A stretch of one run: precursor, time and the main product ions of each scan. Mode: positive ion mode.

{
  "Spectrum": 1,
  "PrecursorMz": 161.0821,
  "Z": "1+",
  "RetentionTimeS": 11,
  "ions": {"54.035": 13, "68.050": 36, "69.045": 5, "79.030": 14, "80.050": 3, "92.050": 6, "93.045": 50, "94.041": 3, "95.061": 18, "96.045": 20, "104.890": 3, "108.056": 5, "111.056": 5, "119.061": 14, "120.056": 69, "121.063": 29, "134.071": 17, "161.082": 100}
}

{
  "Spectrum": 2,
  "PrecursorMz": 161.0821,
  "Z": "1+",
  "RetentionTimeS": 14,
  "ions": {"54.034": 15, "67.030": 5, "68.050": 38, "69.045": 13, "79.030": 9, "92.050": 4, "93.045": 71, "94.040": 4, "95.061": 18, "96.045": 23, "107.061": 5, "108.056": 4, "111.056": 5, "119.060": 21, "120.056": 78, "121.064": 28, "134.071": 21, "161.082": 100}
}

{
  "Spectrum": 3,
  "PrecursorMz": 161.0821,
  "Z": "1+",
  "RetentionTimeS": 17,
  "ions": {"54.034": 12, "66.034": 3, "67.030": 5, "68.050": 35, "69.045": 5, "79.029": 6, "92.050": 11, "93.045": 61, "95.061": 25, "96.045": 27, "108.056": 4, "111.056": 5, "119.061": 11, "120.056": 80, "121.064": 27, "134.071": 18, "136.051": 3, "161.082": 100}
}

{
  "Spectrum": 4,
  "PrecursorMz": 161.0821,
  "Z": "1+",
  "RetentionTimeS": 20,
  "ions": {"54.034": 12, "66.034": 3, "67.030": 5, "68.050": 40, "69.045": 10, "79.029": 11, "80.050": 3, "92.050": 6, "93.045": 60, "95.061": 17, "96.045": 24, "108.056": 4, "111.055": 10, "119.061": 22, "120.056": 80, "121.064": 29, "134.071": 15, "161.082": 100}
}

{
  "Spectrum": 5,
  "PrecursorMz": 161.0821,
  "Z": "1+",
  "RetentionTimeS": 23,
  "ions": {"54.035": 14, "68.050": 33, "79.030": 12, "92.050": 12, "93.045": 57, "93.112": 3, "95.061": 22, "96.045": 23, "108.056": 5, "111.056": 4, "119.060": 19, "120.056": 74, "121.064": 29, "133.083": 4, "134.072": 19, "161.082": 100}
}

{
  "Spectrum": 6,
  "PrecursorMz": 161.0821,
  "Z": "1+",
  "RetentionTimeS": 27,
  "ions": {"54.035": 16, "64.922": 5, "68.050": 40, "69.045": 4, "79.030": 12, "92.050": 12, "93.045": 69, "95.061": 22, "96.045": 23, "107.061": 5, "108.056": 5, "111.055": 5, "119.060": 25, "120.056": 86, "121.064": 25, "134.071": 17, "144.056": 3, "161.082": 100}
}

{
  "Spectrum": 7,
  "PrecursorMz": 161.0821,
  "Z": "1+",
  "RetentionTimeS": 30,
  "ions": {"54.035": 15, "67.030": 3, "68.050": 29, "69.045": 9, "79.029": 11, "92.050": 5, "93.045": 64, "94.053": 4, "95.061": 17, "96.045": 18, "107.061": 4, "108.056": 6, "111.056": 5, "119.061": 20, "120.056": 78, "121.064": 22, "134.072": 20, "161.082": 100}
}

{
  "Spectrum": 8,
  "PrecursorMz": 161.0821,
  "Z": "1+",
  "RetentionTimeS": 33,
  "ions": {"54.035": 11, "68.050": 40, "69.045": 5, "79.030": 15, "80.050": 4, "92.050": 11, "93.045": 58, "94.053": 3, "95.061": 17, "96.045": 17, "111.055": 6, "119.061": 20, "120.056": 74, "121.064": 29, "134.071": 17, "161.082": 100}
}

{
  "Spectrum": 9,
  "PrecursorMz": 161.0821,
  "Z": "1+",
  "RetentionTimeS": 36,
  "ions": {"52.019": 4, "54.034": 15, "67.030": 5, "68.050": 40, "69.045": 5, "79.029": 14, "92.050": 13, "93.045": 70, "95.061": 20, "96.045": 27, "105.045": 4, "108.056": 5, "111.055": 5, "119.060": 21, "120.056": 93, "121.064": 32, "134.071": 24, "161.082": 100}
}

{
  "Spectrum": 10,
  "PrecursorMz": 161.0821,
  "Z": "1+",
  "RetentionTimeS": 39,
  "ions": {"54.035": 15, "67.030": 6, "68.050": 42, "69.045": 6, "78.081": 3, "79.029": 18, "92.050": 13, "93.045": 76, "95.061": 20, "96.045": 24, "108.056": 6, "111.055": 6, "119.060": 21, "120.056": 90, "121.064": 28, "134.071": 23, "136.050": 4, "161.082": 100}
}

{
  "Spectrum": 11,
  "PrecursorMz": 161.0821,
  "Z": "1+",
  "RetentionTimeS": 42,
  "ions": {"54.034": 9, "68.050": 51, "79.030": 11, "80.999": 4, "90.042": 4, "93.045": 70, "95.061": 23, "96.045": 24, "105.070": 4, "111.056": 8, "119.061": 22, "120.056": 100, "121.064": 20, "134.071": 26, "144.056": 6, "161.082": 98}
}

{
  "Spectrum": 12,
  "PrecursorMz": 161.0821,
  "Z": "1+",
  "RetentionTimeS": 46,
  "ions": {"54.035": 8, "67.030": 6, "68.050": 33, "69.045": 6, "79.029": 15, "79.042": 4, "92.050": 14, "93.045": 60, "95.061": 23, "96.045": 24, "108.056": 4, "111.055": 6, "119.061": 20, "120.056": 95, "121.064": 29, "134.071": 26, "134.148": 4, "161.082": 100}
}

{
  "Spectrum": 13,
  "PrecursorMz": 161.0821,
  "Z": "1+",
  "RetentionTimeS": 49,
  "ions": {"54.034": 8, "67.029": 6, "68.050": 32, "69.045": 6, "79.029": 20, "92.049": 7, "93.045": 51, "95.060": 14, "96.044": 16, "105.070": 6, "107.060": 6, "108.055": 4, "111.055": 7, "119.060": 15, "120.055": 81, "121.063": 38, "134.071": 20, "161.081": 100}
}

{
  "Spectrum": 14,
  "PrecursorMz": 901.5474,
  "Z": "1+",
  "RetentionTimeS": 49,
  "ions": {"69.070": 4, "473.191": 5, "499.211": 24, "500.210": 4, "501.233": 4, "517.221": 23, "518.226": 6, "527.206": 5, "529.221": 23, "530.225": 4, "535.233": 5, "545.216": 100, "546.219": 18, "555.200": 8, "563.226": 4, "573.211": 27, "574.214": 5, "605.237": 12}
}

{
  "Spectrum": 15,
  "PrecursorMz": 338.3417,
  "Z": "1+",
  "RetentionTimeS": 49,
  "ions": {"55.055": 6, "57.070": 20, "60.045": 100, "69.070": 48, "71.086": 23, "72.045": 23, "83.086": 30, "85.102": 9, "95.086": 6, "97.102": 28, "107.086": 5, "109.102": 5, "111.117": 18, "184.958": 4, "247.143": 4, "296.331": 16, "338.342": 7}
}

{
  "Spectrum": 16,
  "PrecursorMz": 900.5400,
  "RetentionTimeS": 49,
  "ions": {"69.071": 4, "471.219": 3, "473.193": 5, "499.213": 24, "501.236": 4, "516.216": 3, "517.224": 29, "518.231": 3, "527.208": 5, "529.224": 24, "535.236": 6, "545.219": 100, "555.203": 8, "561.213": 9, "562.219": 5, "563.229": 5, "573.214": 28, "605.240": 13}
}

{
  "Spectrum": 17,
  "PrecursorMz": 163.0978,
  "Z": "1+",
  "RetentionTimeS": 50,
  "ions": {"54.035": 100, "72.938": 5, "80.037": 5, "81.045": 77, "82.053": 5, "95.061": 9, "97.076": 4, "98.072": 3, "113.964": 23, "121.064": 10, "121.076": 6, "122.071": 87, "123.079": 7, "131.974": 5, "136.087": 38, "140.082": 8, "146.071": 6, "163.098": 83}
}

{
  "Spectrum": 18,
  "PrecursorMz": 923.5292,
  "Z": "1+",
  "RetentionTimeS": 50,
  "ions": {"523.210": 3, "525.227": 2, "547.236": 2, "551.206": 100, "552.209": 18, "554.191": 2, "567.201": 2, "569.216": 6, "570.221": 1, "583.232": 2, "585.213": 5, "586.216": 4, "595.196": 20, "596.197": 4, "601.242": 5, "613.205": 1, "627.221": 4, "645.232": 9}
}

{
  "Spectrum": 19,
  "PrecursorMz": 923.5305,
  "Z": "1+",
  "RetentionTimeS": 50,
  "ions": {"523.208": 2, "551.206": 100, "552.209": 54, "553.210": 6, "554.191": 2, "569.215": 7, "570.218": 2, "585.206": 6, "586.214": 5, "587.223": 2, "595.196": 18, "596.200": 10, "601.240": 4, "602.244": 4, "627.219": 4, "628.226": 2, "645.228": 6, "646.232": 5}
}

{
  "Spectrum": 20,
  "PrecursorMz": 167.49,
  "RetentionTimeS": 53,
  "ions": {"61.011": 22, "62.019": 9, "62.991": 15, "71.930": 11, "72.938": 9, "78.014": 27, "79.022": 56, "89.940": 6, "90.948": 15, "114.986": 10, "115.984": 9, "116.909": 18, "123.991": 7, "134.920": 100, "134.956": 12, "150.951": 17, "152.930": 27, "157.011": 21}
}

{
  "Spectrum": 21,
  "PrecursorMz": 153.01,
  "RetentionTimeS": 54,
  "ions": {"61.011": 28, "63.007": 24, "70.942": 10, "71.930": 11, "72.938": 15, "79.022": 55, "101.014": 43, "109.011": 69, "111.969": 16, "114.003": 12, "118.016": 13, "122.942": 19, "123.008": 100, "130.966": 11, "137.929": 11, "141.016": 16, "148.977": 14, "150.951": 15}
}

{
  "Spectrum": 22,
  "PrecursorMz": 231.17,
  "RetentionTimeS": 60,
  "ions": {"55.055": 5, "61.011": 1, "69.070": 1, "83.050": 3, "85.980": 32, "96.081": 2, "97.065": 1, "101.060": 4, "114.092": 100, "115.095": 3, "131.118": 19, "148.970": 2, "213.160": 12, "214.144": 7, "231.170": 1}
}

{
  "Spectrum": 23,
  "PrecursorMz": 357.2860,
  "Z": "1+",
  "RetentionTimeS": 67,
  "ions": {"65.065": 3, "69.070": 2, "96.081": 17, "113.107": 6, "114.092": 100, "115.095": 2, "131.118": 36, "209.165": 25, "226.191": 8, "227.175": 99, "228.179": 6, "244.202": 54, "245.206": 3, "322.249": 13, "339.275": 14, "340.259": 35, "341.262": 3, "357.286": 50}
}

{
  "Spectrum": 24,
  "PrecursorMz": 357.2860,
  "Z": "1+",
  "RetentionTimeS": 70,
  "ions": {"61.011": 2, "69.071": 2, "96.081": 17, "114.092": 85, "131.118": 28, "209.165": 24, "226.191": 6, "227.175": 100, "228.180": 4, "244.202": 49, "245.206": 2, "255.970": 2, "268.885": 2, "322.248": 12, "339.276": 13, "340.259": 34, "341.261": 3, "357.286": 49}
}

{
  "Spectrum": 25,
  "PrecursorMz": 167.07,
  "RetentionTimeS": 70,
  "ions": {"61.011": 19, "62.991": 7, "71.930": 7, "72.938": 6, "78.014": 11, "79.022": 30, "90.948": 8, "116.909": 11, "123.044": 6, "134.920": 63, "139.000": 8, "141.016": 10, "142.967": 15, "143.967": 7, "150.951": 6, "152.930": 21, "157.011": 55, "167.070": 100}
}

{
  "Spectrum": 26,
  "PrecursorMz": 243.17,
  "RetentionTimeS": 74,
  "ions": {"67.055": 2, "84.960": 2, "85.065": 39, "96.081": 1, "102.092": 1, "113.060": 28, "113.108": 1, "114.063": 1, "114.092": 100, "115.095": 4, "123.044": 1, "131.118": 14, "137.059": 1, "140.047": 4, "155.070": 3, "181.049": 5, "208.133": 3, "243.171": 1}
}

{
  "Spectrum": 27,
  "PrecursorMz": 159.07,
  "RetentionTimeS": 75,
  "ions": {"55.935": 91, "72.938": 15, "73.945": 7, "88.969": 13, "89.940": 6, "90.948": 20, "97.008": 7, "106.992": 19, "107.951": 15, "113.964": 9, "114.972": 13, "117.935": 7, "125.003": 22, "125.961": 10, "128.951": 100, "135.945": 52, "146.961": 34, "153.956": 18}
}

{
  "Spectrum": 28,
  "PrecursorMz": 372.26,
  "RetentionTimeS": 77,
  "ions": {"89.060": 100, "133.086": 41, "170.166": 5, "214.270": 7, "223.891": 9, "259.200": 6, "294.955": 40, "333.149": 6, "340.284": 6}
}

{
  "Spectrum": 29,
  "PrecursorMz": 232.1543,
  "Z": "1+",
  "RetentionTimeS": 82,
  "ions": {"55.055": 5, "69.070": 3, "83.049": 2, "96.081": 5, "101.060": 5, "114.091": 100, "115.076": 3, "115.095": 3, "132.102": 17, "214.144": 25, "215.146": 2}
}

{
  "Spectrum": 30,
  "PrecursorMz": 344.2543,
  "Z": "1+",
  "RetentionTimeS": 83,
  "ions": {"55.055": 2, "69.070": 2, "89.060": 4, "96.081": 5, "114.091": 100, "115.095": 2, "131.118": 19, "195.149": 1, "214.143": 3, "226.191": 2, "227.175": 34, "228.159": 11, "244.202": 12, "326.244": 16, "327.226": 13}
}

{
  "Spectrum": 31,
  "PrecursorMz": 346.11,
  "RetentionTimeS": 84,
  "ions": {"81.873": 3, "96.081": 4, "114.091": 100, "115.095": 62, "131.118": 13, "132.121": 14, "227.052": 23, "227.175": 16, "228.158": 6, "228.178": 40, "229.163": 12, "244.203": 3, "245.205": 12, "285.095": 12, "327.246": 22, "327.702": 3, "328.232": 19, "346.111": 67}
}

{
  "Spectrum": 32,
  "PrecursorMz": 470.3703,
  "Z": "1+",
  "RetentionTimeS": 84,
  "ions": {"96.081": 21, "113.107": 7, "114.092": 100, "131.118": 21, "209.165": 42, "226.191": 20, "227.175": 89, "228.159": 14, "244.202": 48, "322.249": 37, "339.275": 14, "340.259": 45, "357.286": 54, "358.288": 6, "435.335": 6, "452.360": 22, "453.344": 27, "470.370": 49}
}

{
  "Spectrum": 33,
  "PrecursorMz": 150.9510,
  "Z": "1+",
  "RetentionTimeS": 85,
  "ions": {"61.011": 100, "70.066": 4, "70.958": 4, "72.938": 18, "87.027": 5, "87.907": 4, "88.076": 5, "90.948": 10, "102.930": 8, "105.917": 7, "105.963": 5, "109.015": 5, "117.917": 4, "120.941": 40, "132.102": 16, "135.927": 22, "138.951": 18, "150.951": 36}
}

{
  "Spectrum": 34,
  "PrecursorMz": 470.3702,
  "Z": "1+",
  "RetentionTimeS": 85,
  "ions": {"96.081": 21, "114.092": 100, "131.118": 19, "209.165": 40, "226.191": 16, "227.175": 72, "228.159": 11, "228.179": 15, "244.202": 41, "322.249": 23, "340.258": 29, "341.264": 13, "357.286": 37, "358.289": 14, "452.360": 13, "453.347": 17, "454.347": 12, "470.370": 31}
}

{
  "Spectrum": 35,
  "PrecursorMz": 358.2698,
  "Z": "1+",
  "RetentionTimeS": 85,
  "ions": {"69.070": 3, "96.081": 7, "113.108": 3, "114.056": 2, "114.092": 100, "115.095": 3, "131.118": 5, "132.102": 9, "209.165": 10, "214.143": 2, "227.175": 38, "228.159": 56, "229.163": 2, "245.186": 25, "322.248": 4, "340.260": 10, "341.243": 13, "358.270": 16}
}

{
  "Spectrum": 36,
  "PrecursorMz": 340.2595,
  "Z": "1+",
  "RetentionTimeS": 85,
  "ions": {"69.070": 15, "96.081": 85, "97.065": 2, "113.108": 32, "114.092": 100, "115.076": 2, "115.095": 2, "150.951": 2, "209.165": 100, "210.148": 2, "210.168": 6, "226.191": 13, "226.894": 2, "227.175": 58, "228.159": 9, "228.179": 4, "322.249": 29, "340.259": 60}
}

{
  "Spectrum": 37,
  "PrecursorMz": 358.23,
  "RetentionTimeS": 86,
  "ions": {"69.070": 3, "96.081": 8, "100.076": 2, "113.107": 2, "114.091": 100, "115.075": 2, "115.095": 2, "131.118": 7, "132.102": 8, "209.165": 7, "214.144": 1, "227.175": 38, "228.159": 47, "229.163": 3, "245.186": 20, "322.248": 3, "340.259": 8, "341.242": 11}
}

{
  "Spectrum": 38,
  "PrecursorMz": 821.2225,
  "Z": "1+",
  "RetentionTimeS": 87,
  "ions": {"81.032": 1, "175.000": 6, "185.042": 4, "337.014": 1, "337.053": 23, "338.056": 3, "364.063": 3, "395.095": 79, "396.098": 7, "422.106": 100, "423.108": 11}
}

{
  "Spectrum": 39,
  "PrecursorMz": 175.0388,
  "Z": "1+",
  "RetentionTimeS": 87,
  "ions": {"61.011": 1, "79.055": 1, "91.055": 15, "119.049": 10, "129.033": 1, "131.049": 3, "147.044": 12, "148.047": 1, "175.039": 100}
}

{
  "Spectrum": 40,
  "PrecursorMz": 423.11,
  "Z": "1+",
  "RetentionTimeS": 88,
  "ions": {"63.889": 29, "81.031": 10, "106.891": 2, "153.018": 9, "175.000": 23, "176.004": 2, "185.042": 17, "263.330": 2, "337.053": 30, "338.056": 8, "395.095": 100, "396.098": 43, "397.102": 3, "423.108": 11}
}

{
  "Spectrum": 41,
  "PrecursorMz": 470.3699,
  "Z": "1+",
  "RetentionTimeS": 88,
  "ions": {"96.081": 20, "113.107": 4, "114.091": 100, "131.118": 20, "153.018": 10, "209.165": 51, "226.191": 19, "227.175": 78, "228.159": 12, "236.997": 11, "244.202": 47, "322.248": 40, "339.275": 12, "340.259": 36, "357.285": 51, "452.361": 22, "453.344": 24, "470.370": 53}
}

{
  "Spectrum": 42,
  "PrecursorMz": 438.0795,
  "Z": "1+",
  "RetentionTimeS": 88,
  "ions": {"113.913": 2, "171.041": 3, "185.043": 3, "187.036": 14, "197.021": 4, "208.976": 4, "275.022": 4, "275.052": 100, "276.056": 17, "341.105": 4, "423.107": 3}
}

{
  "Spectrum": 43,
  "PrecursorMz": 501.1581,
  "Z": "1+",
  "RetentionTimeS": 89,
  "ions": {"57.063": 6, "61.990": 5, "169.879": 6, "208.975": 7, "317.085": 10, "351.169": 7, "387.698": 6, "457.823": 6, "481.860": 6, "501.158": 100}
}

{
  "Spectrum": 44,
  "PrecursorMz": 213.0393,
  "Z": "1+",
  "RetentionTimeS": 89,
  "ions": {"55.019": 19, "69.034": 38, "81.034": 29, "83.050": 11, "88.076": 25, "97.029": 56, "111.044": 15, "115.039": 22, "125.023": 49, "139.039": 10, "142.026": 10, "143.034": 64, "153.018": 25, "157.049": 100, "171.029": 13, "177.018": 21, "181.013": 21, "195.029": 19}
}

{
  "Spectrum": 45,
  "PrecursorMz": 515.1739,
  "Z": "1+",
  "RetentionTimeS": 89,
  "ions": {"53.038": 3, "64.084": 9, "64.088": 43, "64.890": 3, "82.072": 3, "185.041": 4, "192.037": 4, "219.863": 4, "304.379": 4, "331.097": 7, "369.114": 17, "458.220": 4, "485.123": 5, "515.173": 100}
}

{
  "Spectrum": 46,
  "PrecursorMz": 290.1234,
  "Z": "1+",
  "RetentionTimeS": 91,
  "ions": {"57.034": 2, "70.029": 2, "81.034": 1, "85.029": 6, "103.039": 22, "109.029": 2, "110.060": 100, "123.117": 2, "128.071": 23, "145.050": 2, "152.071": 15, "153.018": 2, "169.049": 2, "194.081": 2, "194.171": 1, "202.107": 2, "212.091": 2, "290.124": 2}
}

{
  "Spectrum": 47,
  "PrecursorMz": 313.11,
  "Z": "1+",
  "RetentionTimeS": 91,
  "ions": {"52.906": 4, "52.949": 5, "88.058": 4, "218.869": 5, "225.885": 4, "227.052": 25, "285.094": 100, "286.097": 25, "313.106": 8}
}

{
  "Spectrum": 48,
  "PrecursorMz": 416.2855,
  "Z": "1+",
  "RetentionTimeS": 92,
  "ions": {"78.009": 3, "89.060": 100, "133.086": 31, "180.074": 4, "193.776": 4, "300.721": 3}
}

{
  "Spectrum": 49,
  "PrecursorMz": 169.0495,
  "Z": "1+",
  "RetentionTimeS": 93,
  "ions": {"64.087": 2, "65.039": 1, "68.998": 2, "81.034": 6, "93.034": 2, "95.050": 1, "98.037": 1, "109.029": 28, "111.008": 2, "111.044": 3, "126.031": 19, "134.920": 1, "141.055": 100, "142.058": 3, "154.026": 4, "155.034": 1, "169.049": 36}
}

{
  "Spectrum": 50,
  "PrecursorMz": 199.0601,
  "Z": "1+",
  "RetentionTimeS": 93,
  "ions": {"74.097": 5, "128.951": 3, "140.047": 2, "142.026": 10, "146.961": 2, "157.049": 100, "158.053": 4, "171.065": 18, "199.060": 15}
}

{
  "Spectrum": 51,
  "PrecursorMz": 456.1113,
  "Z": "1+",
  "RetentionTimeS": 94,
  "ions": {"81.031": 2, "127.039": 1, "141.054": 1, "148.013": 1, "153.018": 24, "175.000": 11, "185.042": 5, "192.003": 19, "309.058": 2, "337.053": 46, "338.055": 1, "353.047": 2, "355.062": 1, "395.095": 48, "396.099": 6, "397.073": 13, "409.111": 2, "456.111": 100}
}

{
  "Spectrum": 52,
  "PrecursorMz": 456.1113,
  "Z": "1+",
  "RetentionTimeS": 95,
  "ions": {"81.032": 3, "148.013": 3, "153.018": 26, "175.001": 12, "185.042": 9, "192.003": 31, "193.007": 7, "291.733": 2, "309.058": 3, "337.053": 54, "338.057": 21, "353.046": 2, "356.071": 2, "395.095": 51, "396.099": 21, "397.073": 13, "398.076": 8, "456.111": 100}
}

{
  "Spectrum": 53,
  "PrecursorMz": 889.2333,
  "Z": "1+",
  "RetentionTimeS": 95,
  "ions": {"153.018": 5, "192.003": 4, "337.053": 9, "395.095": 15, "396.098": 1, "397.074": 3, "456.111": 100, "457.115": 11}
}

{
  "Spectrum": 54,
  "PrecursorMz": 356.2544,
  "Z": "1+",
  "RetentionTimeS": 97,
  "ions": {"69.070": 2, "85.065": 11, "96.081": 8, "113.060": 9, "113.108": 4, "114.092": 100, "115.095": 2, "131.118": 10, "153.018": 2, "190.123": 5, "207.149": 2, "208.133": 19, "209.137": 1, "226.190": 3, "227.175": 13, "228.160": 2, "244.202": 5, "338.243": 2}
}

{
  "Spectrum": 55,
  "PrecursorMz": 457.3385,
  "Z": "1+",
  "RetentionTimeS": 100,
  "ions": {"96.081": 10, "113.107": 3, "114.091": 100, "131.118": 12, "195.150": 3, "209.165": 8, "226.191": 7, "227.175": 39, "228.159": 17, "228.180": 3, "244.202": 17, "327.228": 7, "339.275": 3, "340.259": 12, "341.246": 4, "357.286": 8, "439.327": 12, "440.313": 8}
}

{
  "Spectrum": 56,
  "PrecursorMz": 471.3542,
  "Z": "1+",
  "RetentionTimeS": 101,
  "ions": {"96.081": 26, "114.091": 100, "132.102": 10, "209.165": 41, "226.191": 9, "227.175": 51, "228.159": 82, "229.162": 6, "245.186": 47, "322.249": 28, "340.259": 27, "341.242": 41, "342.246": 6, "358.269": 56, "359.272": 6, "453.343": 35, "454.330": 15, "471.354": 49}
}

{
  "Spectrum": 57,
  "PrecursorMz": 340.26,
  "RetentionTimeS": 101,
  "ions": {"69.070": 13, "79.055": 4, "96.081": 79, "97.065": 2, "97.085": 2, "113.108": 33, "114.092": 77, "115.076": 5, "115.095": 1, "134.956": 2, "209.165": 100, "210.168": 6, "226.191": 12, "227.175": 48, "228.159": 12, "322.249": 33, "323.252": 2, "340.259": 57}
}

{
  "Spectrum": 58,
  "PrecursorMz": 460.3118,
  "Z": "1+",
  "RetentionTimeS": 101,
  "ions": {"87.044": 3, "89.060": 100, "133.086": 31, "205.047": 35, "237.033": 3}
}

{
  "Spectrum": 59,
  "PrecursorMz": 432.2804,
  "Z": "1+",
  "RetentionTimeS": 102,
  "ions": {"63.963": 3, "63.966": 17, "87.044": 3, "89.060": 100, "131.070": 1, "133.086": 31, "177.111": 3, "243.268": 1, "323.174": 1, "413.017": 1}
}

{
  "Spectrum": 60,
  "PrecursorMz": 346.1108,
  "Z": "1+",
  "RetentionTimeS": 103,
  "ions": {"55.055": 3, "69.070": 5, "96.081": 8, "114.091": 100, "115.075": 3, "115.095": 9, "132.102": 15, "137.060": 4, "227.052": 13, "227.175": 6, "228.159": 53, "229.163": 9, "245.186": 14, "285.094": 20, "287.073": 6, "327.228": 16, "328.230": 6, "346.111": 64}
}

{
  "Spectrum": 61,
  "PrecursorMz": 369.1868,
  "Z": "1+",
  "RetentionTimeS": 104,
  "ions": {"70.003": 78, "114.092": 100, "214.035": 87}
}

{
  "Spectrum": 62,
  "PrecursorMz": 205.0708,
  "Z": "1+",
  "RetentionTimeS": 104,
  "ions": {"53.039": 8, "55.018": 9, "57.034": 9, "61.029": 12, "69.034": 86, "71.050": 9, "73.029": 8, "81.034": 79, "84.960": 17, "85.029": 100, "97.029": 49, "99.044": 14, "103.039": 3, "108.045": 4, "109.029": 37, "127.039": 44, "145.050": 3, "163.112": 9}
}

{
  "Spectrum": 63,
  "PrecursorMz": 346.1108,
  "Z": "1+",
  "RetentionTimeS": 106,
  "ions": {"95.010": 3, "96.081": 4, "114.091": 52, "115.869": 3, "132.102": 11, "227.053": 22, "228.158": 26, "229.162": 4, "245.186": 5, "285.094": 30, "287.073": 11, "346.111": 100}
}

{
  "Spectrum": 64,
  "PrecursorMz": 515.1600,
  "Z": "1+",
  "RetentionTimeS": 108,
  "ions": {"185.042": 8, "219.063": 77, "220.066": 58, "221.069": 13, "229.068": 8, "245.062": 12, "246.067": 4, "275.072": 12, "276.079": 11, "317.084": 89, "318.088": 100, "319.090": 35, "381.116": 11, "382.119": 27, "383.120": 9, "472.151": 16, "473.155": 4, "515.163": 100}
}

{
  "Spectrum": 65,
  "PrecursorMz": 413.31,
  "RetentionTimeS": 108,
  "ions": {"96.081": 2, "113.107": 3, "114.092": 100, "115.095": 3, "131.118": 7, "169.133": 3, "209.165": 4, "226.192": 3, "227.175": 17, "228.159": 10, "244.202": 8, "269.010": 12, "287.020": 4, "311.020": 2, "339.275": 3, "340.259": 4, "341.242": 4, "347.021": 3}
}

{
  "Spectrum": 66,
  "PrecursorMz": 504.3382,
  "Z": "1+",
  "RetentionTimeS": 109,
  "ions": {"60.990": 1, "64.088": 6, "64.091": 14, "87.044": 3, "89.060": 100, "90.064": 1, "94.885": 1, "133.086": 27, "177.113": 2, "197.081": 2, "209.081": 2, "221.080": 2, "235.097": 2, "239.089": 1}
}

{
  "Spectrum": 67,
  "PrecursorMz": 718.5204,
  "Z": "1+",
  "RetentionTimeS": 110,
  "ions": {"90.892": 1, "386.312": 1, "398.272": 1, "674.328": 1, "706.639": 1, "718.520": 100}
}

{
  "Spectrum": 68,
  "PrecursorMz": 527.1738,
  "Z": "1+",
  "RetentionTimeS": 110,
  "ions": {"107.142": 4, "219.063": 98, "220.065": 4, "235.776": 4, "259.079": 5, "289.091": 7, "331.100": 76, "377.678": 3, "381.116": 45, "382.118": 6, "485.165": 6, "527.173": 100}
}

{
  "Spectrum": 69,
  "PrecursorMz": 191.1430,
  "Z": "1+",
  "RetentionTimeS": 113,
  "ions": {"61.011": 6, "64.089": 5, "69.034": 7, "69.070": 3, "83.050": 5, "95.086": 3, "107.086": 15, "121.065": 3, "121.101": 10, "131.086": 5, "133.101": 10, "135.080": 6, "145.101": 3, "147.117": 5, "149.132": 4, "150.951": 4, "173.132": 12, "191.143": 100}
}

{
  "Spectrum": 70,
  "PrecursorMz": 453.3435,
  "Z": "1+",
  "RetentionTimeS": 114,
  "ions": {"69.070": 5, "96.081": 35, "113.108": 20, "114.092": 100, "208.181": 6, "209.165": 89, "210.168": 7, "226.191": 30, "227.175": 15, "228.160": 35, "229.163": 4, "322.249": 66, "323.254": 7, "339.276": 11, "340.258": 10, "435.333": 32, "436.334": 7, "453.344": 41}
}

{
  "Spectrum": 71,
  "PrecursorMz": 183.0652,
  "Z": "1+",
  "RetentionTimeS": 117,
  "ions": {"95.050": 6, "102.949": 2, "109.065": 2, "113.964": 5, "114.948": 2, "123.044": 7, "132.959": 3, "137.060": 9, "137.964": 1, "140.047": 2, "141.055": 23, "155.070": 1, "155.975": 6, "165.055": 38, "166.058": 2, "169.050": 2, "177.957": 2, "183.065": 100}
}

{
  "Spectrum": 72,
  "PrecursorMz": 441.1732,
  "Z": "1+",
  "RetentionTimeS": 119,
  "ions": {"63.969": 42, "114.091": 4, "153.018": 3, "173.964": 3, "295.115": 25, "347.094": 10, "441.172": 100}
}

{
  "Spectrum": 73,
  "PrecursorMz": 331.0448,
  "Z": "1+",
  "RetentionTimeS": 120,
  "ions": {"157.011": 2, "253.012": 2, "271.023": 15, "272.027": 1, "283.995": 2, "299.018": 100, "300.023": 10, "300.998": 2, "315.014": 1, "316.021": 52, "317.025": 4, "331.045": 55}
}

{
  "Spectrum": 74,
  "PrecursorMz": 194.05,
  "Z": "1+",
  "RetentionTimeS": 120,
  "ions": {"133.028": 95, "134.032": 14, "137.060": 18, "138.063": 2, "149.060": 12, "161.023": 2, "165.055": 19, "166.058": 3, "178.026": 41, "179.029": 6, "194.053": 100}
}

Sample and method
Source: Euphorbiaceae
MS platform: Q-Exactive Plus
Preparation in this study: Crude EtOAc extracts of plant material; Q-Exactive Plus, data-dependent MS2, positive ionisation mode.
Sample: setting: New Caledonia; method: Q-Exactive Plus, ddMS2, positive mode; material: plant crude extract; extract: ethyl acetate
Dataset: New Caledonian Euphorbiaceae part1
